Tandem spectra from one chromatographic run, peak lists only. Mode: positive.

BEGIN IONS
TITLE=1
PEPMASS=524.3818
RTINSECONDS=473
97.1012 12
149.0125 12
164.9849 28
166.9873 18
168.9818 11
189.0017 12
191.0200 13
192.9956 14
195.0697 10
202.9994 11
208.9951 67
210.9917 30
212.9870 10
239.0200 19
239.2386 24
241.0222 100
243.0140 26
313.2716 42
314.1769 15
314.2684 12
327.1668 12
329.1767 19
347.1859 26
365.2056 14
385.2048 19
402.2196 21
403.2150 93
404.2156 19
405.2152 88
406.2173 18
407.2127 20
419.2357 12
423.2191 16
459.2337 15
461.2439 15
479.2589 24
END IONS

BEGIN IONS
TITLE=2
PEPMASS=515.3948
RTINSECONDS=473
97.1033 3
109.1020 4
112.0283 85
114.0246 4
121.0311 11
131.0015 17
149.0141 9
158.0078 3
167.0246 26
168.0224 3
185.0346 7
223.0485 100
224.0502 5
231.1409 66
233.1435 3
239.2414 4
264.0750 4
295.1888 13
312.0493 3
313.2014 13
314.0334 3
331.2132 65
331.3760 3
332.2185 7
333.2170 5
349.2279 8
350.2191 4
350.2578 49
350.3415 4
350.7621 16
351.2600 7
367.2283 3
369.2396 4
387.2439 36
388.2475 12
405.2530 27
END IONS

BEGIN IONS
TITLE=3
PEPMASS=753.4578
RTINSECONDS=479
181.9540 8
182.9497 21
183.9523 5
184.0757 4
184.9498 100
185.9525 6
186.9466 39
199.9609 5
200.9633 5
202.9599 19
204.9571 11
220.9692 2
313.1633 3
313.2729 28
314.2747 7
353.2642 3
354.2682 3
365.1096 4
367.1943 2
387.2049 6
405.2119 8
407.2117 5
416.2203 3
420.1823 6
421.1844 9
422.1817 6
423.1799 18
423.2302 4
424.1827 2
425.1761 10
441.1894 6
643.4432 4
644.4490 4
699.4729 3
717.4886 6
719.4778 3
END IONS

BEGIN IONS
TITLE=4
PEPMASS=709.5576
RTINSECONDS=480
231.1433 3
353.2657 88
354.2691 17
355.2701 3
363.2670 6
363.7642 4
379.2812 100
380.2844 22
END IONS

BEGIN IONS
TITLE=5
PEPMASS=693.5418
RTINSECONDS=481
167.0206 8
182.9466 7
189.0045 10
195.0706 10
213.0373 7
223.0486 29
225.0447 11
231.0736 8
231.1414 34
231.2613 8
244.1529 8
264.0624 7
265.0699 7
313.2020 11
331.2119 15
337.1779 11
339.2209 11
350.2579 43
350.7569 19
351.2614 7
362.1779 8
363.2674 100
363.7664 33
364.2729 26
365.1090 7
365.1397 13
365.2581 18
365.2880 9
367.1971 19
376.2725 11
379.2805 7
387.2411 19
405.2513 14
528.9199 8
599.3718 7
622.0323 15
END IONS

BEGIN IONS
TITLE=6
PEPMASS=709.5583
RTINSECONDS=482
231.1411 4
353.2660 100
354.2703 17
355.2755 3
363.2658 5
376.2720 2
379.2809 77
380.2846 20
END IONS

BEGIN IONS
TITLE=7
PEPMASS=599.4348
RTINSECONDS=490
319.1942 28
320.1994 10
337.2041 100
338.2089 27
339.2161 4
355.2135 15
356.2157 2
END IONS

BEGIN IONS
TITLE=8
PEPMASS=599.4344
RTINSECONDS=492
172.0867 4
186.0598 4
225.0740 4
229.0388 3
285.1326 4
305.0824 3
319.1960 31
320.2019 7
321.2219 7
337.2047 100
338.2076 27
338.2598 5
339.2209 5
342.0104 4
355.2156 21
356.2211 7
530.1426 3
571.1505 4
END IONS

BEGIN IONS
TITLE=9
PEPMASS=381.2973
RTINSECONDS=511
116.9836 16
130.9991 24
140.9876 13
142.9997 30
144.9930 9
145.0160 10
146.9888 9
147.0153 8
153.0213 19
155.0192 15
156.9765 19
157.0150 20
161.0096 20
163.0243 8
164.0262 10
165.0186 21
167.0151 10
167.0342 18
169.0141 17
170.9960 33
172.9885 36
174.9891 34
176.9842 16
181.0515 20
185.0093 65
189.0053 100
191.0002 34
195.0659 16
197.0590 8
199.0246 33
201.0320 11
203.0207 30
215.0179 8
215.0363 11
217.0332 14
335.1523 10
END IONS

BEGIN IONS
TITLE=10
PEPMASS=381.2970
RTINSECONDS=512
128.9837 13
130.9985 24
140.9829 24
142.9986 40
144.9946 14
145.0196 14
149.0114 42
151.0059 18
153.0234 23
156.9803 13
157.0165 29
159.0070 19
161.0077 33
167.0365 25
169.0286 15
170.9935 37
171.0303 30
174.9885 94
176.9908 15
179.0362 14
181.0503 42
183.0295 31
185.0104 92
187.0038 39
189.0052 100
190.0183 17
191.0001 54
199.0262 55
201.0224 19
203.0202 54
205.0179 24
209.0795 20
213.0383 19
217.0372 35
227.0560 16
381.2974 18
END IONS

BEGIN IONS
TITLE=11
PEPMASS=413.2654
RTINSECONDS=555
109.1027 17
118.9671 7
135.1135 6
171.0289 6
189.0127 23
192.9985 9
207.0218 8
234.8919 6
243.9274 5
301.1403 40
302.1398 13
413.2617 100
END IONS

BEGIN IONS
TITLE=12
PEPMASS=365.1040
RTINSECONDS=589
102.0964 9
140.1457 6
144.1365 6
149.1288 10
153.9942 6
163.1571 7
203.0516 6
209.0449 6
227.1600 6
246.8808 8
273.2552 6
305.1306 6
365.1071 100
END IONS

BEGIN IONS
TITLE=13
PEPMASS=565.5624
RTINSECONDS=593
281.2956 28
282.2780 100
283.2816 23
299.3100 15
300.3063 4
309.3259 20
310.3121 83
311.3120 31
315.1593 4
327.3404 18
328.3358 8
329.3552 4
467.3057 4
494.0003 4
563.3102 4
565.5627 6
END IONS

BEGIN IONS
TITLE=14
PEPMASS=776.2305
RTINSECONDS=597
167.0577 9
223.0631 30
224.0658 4
225.0418 18
266.9993 4
268.9770 4
281.0495 11
282.0514 6
285.0112 21
287.0085 5
297.0811 6
299.0617 61
300.0598 9
301.0622 4
303.0194 11
304.0251 4
341.0190 11
342.0173 4
343.0133 6
344.9825 6
355.0712 100
356.0716 30
357.0682 13
359.0262 36
360.0296 14
361.0236 6
371.1011 22
372.0983 11
373.0811 9
374.0785 4
375.0739 4
415.0363 7
429.0857 21
430.0942 5
431.0924 5
445.1255 3
END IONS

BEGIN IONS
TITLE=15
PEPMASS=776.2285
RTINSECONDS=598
167.0534 22
223.0603 33
225.0424 15
226.0440 8
266.9945 6
268.9748 4
281.0534 17
282.0583 4
283.0302 5
285.0126 28
286.0119 7
288.0131 4
297.0814 19
299.0622 60
300.0610 17
301.0615 11
303.0261 4
341.0214 13
342.0139 7
355.0692 100
356.0712 34
357.0736 16
359.0285 56
360.0260 17
361.0298 10
371.0999 28
372.1031 15
373.0824 12
374.0813 12
415.0379 7
417.2335 5
429.0880 16
430.0879 8
431.0838 9
445.1273 6
446.1105 4
END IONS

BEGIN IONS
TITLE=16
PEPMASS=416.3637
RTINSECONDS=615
121.0699 2
136.0888 2
150.0672 19
151.0752 100
152.0813 6
163.0718 4
164.0814 4
177.0900 8
191.1058 26
192.1121 3
205.1235 7
219.1408 2
416.3629 29
END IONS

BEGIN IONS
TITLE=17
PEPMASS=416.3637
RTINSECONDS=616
122.0728 2
123.0811 4
137.0567 2
145.1013 2
150.0678 18
151.0750 100
152.0812 12
164.0869 2
165.0886 2
177.0898 10
191.1061 25
192.1116 4
205.1232 4
416.3650 20
END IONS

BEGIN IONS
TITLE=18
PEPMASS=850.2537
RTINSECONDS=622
166.1296 5
167.0532 4
207.0289 4
223.0600 32
224.0674 5
225.0395 4
225.0654 10
226.0494 8
239.0955 5
281.0487 11
282.0467 7
285.0045 11
299.0615 57
301.0586 10
303.0201 7
341.0207 12
342.0136 4
343.0117 5
355.0698 100
356.0685 32
357.0633 13
357.0948 7
359.0325 21
360.0320 10
361.0193 6
362.9909 4
371.1069 19
372.0991 11
373.0849 11
375.0720 5
429.0868 23
430.0983 7
445.1156 5
446.1140 10
447.1116 6
807.9802 5
END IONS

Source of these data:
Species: Homo sapiens
MS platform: maXis
Sample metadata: extract: methanol-water (4:1); clinical group: healthy; method: positive ESI, C18 RP-UPLC, maXis Impact, 10 uL injection; material: breast milk
MassIVE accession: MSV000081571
